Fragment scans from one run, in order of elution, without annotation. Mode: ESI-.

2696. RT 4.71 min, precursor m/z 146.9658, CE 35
# ProductMz,Intensity
61.9881,999

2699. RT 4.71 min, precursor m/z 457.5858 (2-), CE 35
# ProductMz,Intensity
78.9587,244
96.9694,72
133.0155,87
134.0469,999
135.0502,58
150.0418,376
173.5404,275
211.0013,60

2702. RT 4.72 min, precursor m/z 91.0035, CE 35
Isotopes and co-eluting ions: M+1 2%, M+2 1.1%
# ProductMz,Intensity
50.7545,809
51.6827,843
70.9410,849
74.6743,693
81.8901,999
85.1311,803

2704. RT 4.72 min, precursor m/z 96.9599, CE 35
# ProductMz,Intensity
78.9587,337
79.9571,446
96.9598,999

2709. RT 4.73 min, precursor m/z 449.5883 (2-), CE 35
# ProductMz,Intensity
78.9588,110
96.9693,58
134.0469,999
135.0504,51
173.5348,61
211.0011,52

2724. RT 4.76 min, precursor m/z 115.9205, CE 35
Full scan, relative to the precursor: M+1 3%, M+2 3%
# ProductMz,Intensity
72.0453,61
96.0560,49
97.9310,105
99.9255,999
115.9204,685

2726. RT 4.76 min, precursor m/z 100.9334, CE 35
# ProductMz,Intensity
57.0344,999
76.0922,677
83.9307,845
96.1024,664

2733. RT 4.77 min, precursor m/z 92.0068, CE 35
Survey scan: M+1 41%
# ProductMz,Intensity
52.3681,932
53.3063,887
56.8152,871
58.6244,843
60.8639,851
61.0205,850
63.8159,830
66.8905,836
68.1725,999

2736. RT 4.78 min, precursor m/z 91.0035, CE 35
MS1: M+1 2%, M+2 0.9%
# ProductMz,Intensity
50.5635,664
51.8025,691
55.5800,723
56.2083,999
56.2175,731
64.2297,951
66.1552,815
66.9942,870
82.6578,923

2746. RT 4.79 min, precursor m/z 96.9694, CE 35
# ProductMz,Intensity
78.9587,796
79.9570,999

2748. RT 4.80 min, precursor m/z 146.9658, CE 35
# ProductMz,Intensity
61.9881,999

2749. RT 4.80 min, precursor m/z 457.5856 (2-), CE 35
# ProductMz,Intensity
78.9587,234
96.9693,105
133.0154,93
134.0469,999
150.0419,441
173.5385,310
211.0013,79

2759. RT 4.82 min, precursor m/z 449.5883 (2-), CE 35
# ProductMz,Intensity
78.9588,109
96.9694,65
134.0469,999
135.0503,62
173.5423,72
211.0011,63

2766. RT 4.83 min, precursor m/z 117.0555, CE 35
# ProductMz,Intensity
73.0292,78
99.9255,999

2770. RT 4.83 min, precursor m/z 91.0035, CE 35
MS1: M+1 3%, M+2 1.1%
# ProductMz,Intensity
64.8798,659
65.2712,770
78.3729,999

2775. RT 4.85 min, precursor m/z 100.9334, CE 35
# ProductMz,Intensity
54.8285,541
58.2773,613
60.5714,600
65.2423,611
91.1023,582
92.6321,498
96.3279,527
100.9333,999

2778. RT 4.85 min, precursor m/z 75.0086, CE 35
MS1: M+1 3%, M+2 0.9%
# ProductMz,Intensity
71.6378,50
75.0085,999

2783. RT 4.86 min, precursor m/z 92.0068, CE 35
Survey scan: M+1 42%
# ProductMz,Intensity
57.0782,915
59.3435,841
64.8647,947
67.2844,873
76.8069,848
86.1645,893
89.9875,999

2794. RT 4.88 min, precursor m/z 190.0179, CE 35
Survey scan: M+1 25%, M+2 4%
# ProductMz,Intensity
50.9898,90
57.9617,113
60.9872,97
65.0730,113
83.9919,101
100.9332,162
101.9516,307
102.9485,117
112.0402,999

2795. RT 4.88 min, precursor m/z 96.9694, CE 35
# ProductMz,Intensity
78.9587,811
79.9571,999

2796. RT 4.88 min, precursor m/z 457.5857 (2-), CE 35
# ProductMz,Intensity
78.9587,257
96.9693,81
133.0152,79
134.0469,999
135.0503,46
150.0418,428
173.5390,240
211.0007,84

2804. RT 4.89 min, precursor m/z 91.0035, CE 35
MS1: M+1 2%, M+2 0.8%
# ProductMz,Intensity
51.3329,837
52.9144,923
60.6562,801
61.8126,934
65.9351,999
66.3934,979
67.0684,711
67.1419,800
67.3092,933
70.5283,966

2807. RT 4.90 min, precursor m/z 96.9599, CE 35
# ProductMz,Intensity
78.9587,353
79.9570,427
96.9598,999

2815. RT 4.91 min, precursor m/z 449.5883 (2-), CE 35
# ProductMz,Intensity
78.9588,137
96.9694,60
134.0469,999
135.0503,59
173.5399,559
211.0014,65

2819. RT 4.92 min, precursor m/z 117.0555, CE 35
# ProductMz,Intensity
73.0292,57
99.9255,999

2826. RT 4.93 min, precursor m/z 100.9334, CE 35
# ProductMz,Intensity
57.0343,582
83.9306,594
100.9334,999

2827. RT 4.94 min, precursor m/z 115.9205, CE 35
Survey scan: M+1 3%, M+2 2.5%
# ProductMz,Intensity
97.9311,112
99.9255,999
115.9204,769

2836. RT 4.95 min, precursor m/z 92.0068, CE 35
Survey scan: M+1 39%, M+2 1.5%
# ProductMz,Intensity
50.2321,847
51.0049,936
52.4074,878
63.3688,798
64.7585,999
66.7972,782
70.2911,911
71.2444,800
73.1113,866
77.7519,849
85.6182,972

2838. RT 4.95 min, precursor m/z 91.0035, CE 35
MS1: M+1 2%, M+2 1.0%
# ProductMz,Intensity
58.3915,999
58.8509,883
60.5459,880

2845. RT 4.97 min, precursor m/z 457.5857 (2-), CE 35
# ProductMz,Intensity
78.9587,210
96.9693,81
133.0152,88
134.0469,999
135.0504,47
150.0417,369
173.5396,168
211.0011,85

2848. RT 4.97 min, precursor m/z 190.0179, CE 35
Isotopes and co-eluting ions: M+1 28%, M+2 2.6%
# ProductMz,Intensity
57.9618,135
60.9248,118
100.9333,275
101.9517,357
102.9485,216
112.0401,999
128.9423,118
152.9874,125

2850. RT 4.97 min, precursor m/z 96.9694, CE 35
# ProductMz,Intensity
78.9587,880
79.9570,999

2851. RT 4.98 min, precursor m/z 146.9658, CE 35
# ProductMz,Intensity
61.9881,999

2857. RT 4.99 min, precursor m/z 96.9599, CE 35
# ProductMz,Intensity
78.9587,341
79.9571,447
96.9598,999

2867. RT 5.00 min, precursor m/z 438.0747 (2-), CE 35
# ProductMz,Intensity
78.9587,203
96.9694,86
110.0357,46
111.0197,424
134.0468,999
173.5336,65
173.5431,80
211.0009,108

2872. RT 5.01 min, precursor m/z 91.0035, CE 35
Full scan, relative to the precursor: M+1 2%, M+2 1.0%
# ProductMz,Intensity
50.4235,866
51.4625,851
53.9636,836
56.2865,870
57.8901,918
58.6364,910
64.3097,934
66.9534,907
68.4538,813
86.6129,999

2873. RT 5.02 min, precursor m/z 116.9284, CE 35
# ProductMz,Intensity
73.0292,65
99.9255,999
116.9282,852

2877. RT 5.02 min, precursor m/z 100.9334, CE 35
# ProductMz,Intensity
57.0343,944
66.0047,668
100.9333,999

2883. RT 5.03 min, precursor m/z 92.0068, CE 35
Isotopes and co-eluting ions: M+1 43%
# ProductMz,Intensity
51.1608,865
51.6642,969
52.1686,852
61.1105,890
76.0447,955
81.9092,999

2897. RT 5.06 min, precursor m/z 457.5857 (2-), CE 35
# ProductMz,Intensity
78.9587,239
96.9693,95
133.0153,86
134.0469,999
135.0504,50
150.0418,453
173.5394,107
211.0010,99

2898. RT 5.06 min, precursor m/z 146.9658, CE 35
# ProductMz,Intensity
61.9881,999

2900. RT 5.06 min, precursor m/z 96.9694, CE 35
# ProductMz,Intensity
78.9587,747
79.9571,999

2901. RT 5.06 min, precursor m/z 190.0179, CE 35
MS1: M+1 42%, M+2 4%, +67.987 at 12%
# ProductMz,Intensity
58.9590,137
94.0781,139
99.9256,229
100.9333,308
101.9517,319
112.0401,999
118.0479,145

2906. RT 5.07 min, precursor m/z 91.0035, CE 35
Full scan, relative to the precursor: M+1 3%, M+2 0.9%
# ProductMz,Intensity
56.5034,848
56.5052,935
56.7117,794
58.3263,999
60.6329,977
61.1692,854
68.9380,985
69.6344,863
72.7703,852
79.1526,902
80.7207,874

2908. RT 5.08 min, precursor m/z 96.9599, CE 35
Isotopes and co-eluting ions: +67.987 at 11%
# ProductMz,Intensity
78.9587,398
79.9571,474
96.9598,999

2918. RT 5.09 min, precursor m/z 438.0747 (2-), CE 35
# ProductMz,Intensity
78.9587,246
96.9694,129
110.0357,73
111.0197,498
134.0469,999
173.5374,157
211.0010,114
322.0439,46

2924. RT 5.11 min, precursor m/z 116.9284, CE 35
# ProductMz,Intensity
73.0292,60
99.9255,999
116.9282,900

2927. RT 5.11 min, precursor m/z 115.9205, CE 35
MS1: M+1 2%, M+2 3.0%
# ProductMz,Intensity
97.9311,124
99.9255,999
115.9204,682

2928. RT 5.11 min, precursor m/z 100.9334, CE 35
# ProductMz,Intensity
50.9305,401
57.0344,507
83.9309,591
100.9333,999

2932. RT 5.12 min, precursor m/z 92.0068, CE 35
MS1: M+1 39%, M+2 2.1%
# ProductMz,Intensity
68.5530,759
72.0256,775
87.7317,999

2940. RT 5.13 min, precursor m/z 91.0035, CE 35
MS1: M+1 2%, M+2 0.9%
# ProductMz,Intensity
51.9869,999
53.3962,850
60.9548,939
64.9696,955
69.8491,866
86.3800,887

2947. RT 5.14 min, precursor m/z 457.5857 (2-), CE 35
# ProductMz,Intensity
78.9588,249
96.9694,85
133.0151,89
134.0468,999
135.0505,55
150.0418,434
173.5362,109
211.0011,96

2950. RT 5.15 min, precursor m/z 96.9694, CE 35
# ProductMz,Intensity
78.9587,731
79.9571,999

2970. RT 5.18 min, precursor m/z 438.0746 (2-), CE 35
# ProductMz,Intensity
78.9588,228
96.9693,114
110.0356,59
111.0197,467
134.0469,999
173.5387,698
211.0015,147
322.0447,46

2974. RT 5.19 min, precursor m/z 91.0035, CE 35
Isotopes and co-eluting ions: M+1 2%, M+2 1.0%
# ProductMz,Intensity
52.1371,913
55.6577,935
63.9879,999
87.8422,937

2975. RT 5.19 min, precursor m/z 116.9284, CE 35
# ProductMz,Intensity
73.0292,85
99.9255,999
116.9282,869

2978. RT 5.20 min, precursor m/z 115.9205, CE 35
# ProductMz,Intensity
97.9311,114
98.0244,65
99.9255,999
115.9204,583

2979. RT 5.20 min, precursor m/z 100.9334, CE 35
# ProductMz,Intensity
57.0343,826
80.9488,440
100.9334,999

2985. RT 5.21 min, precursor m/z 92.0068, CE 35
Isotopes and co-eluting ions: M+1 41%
# ProductMz,Intensity
52.3847,831
55.4892,771
59.2834,759
62.0896,761
64.6701,887
65.3848,819
66.2014,635
67.4430,999
70.9684,865
72.8005,802

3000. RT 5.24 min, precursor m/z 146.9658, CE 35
# ProductMz,Intensity
61.9881,999

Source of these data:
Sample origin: Homo sapiens
Acquired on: Thermo Fusion Tribrid Orbitrap
Treatment: before FMT-AID
Clinical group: ulcerative colitis
Material: colon biopsy
Sample: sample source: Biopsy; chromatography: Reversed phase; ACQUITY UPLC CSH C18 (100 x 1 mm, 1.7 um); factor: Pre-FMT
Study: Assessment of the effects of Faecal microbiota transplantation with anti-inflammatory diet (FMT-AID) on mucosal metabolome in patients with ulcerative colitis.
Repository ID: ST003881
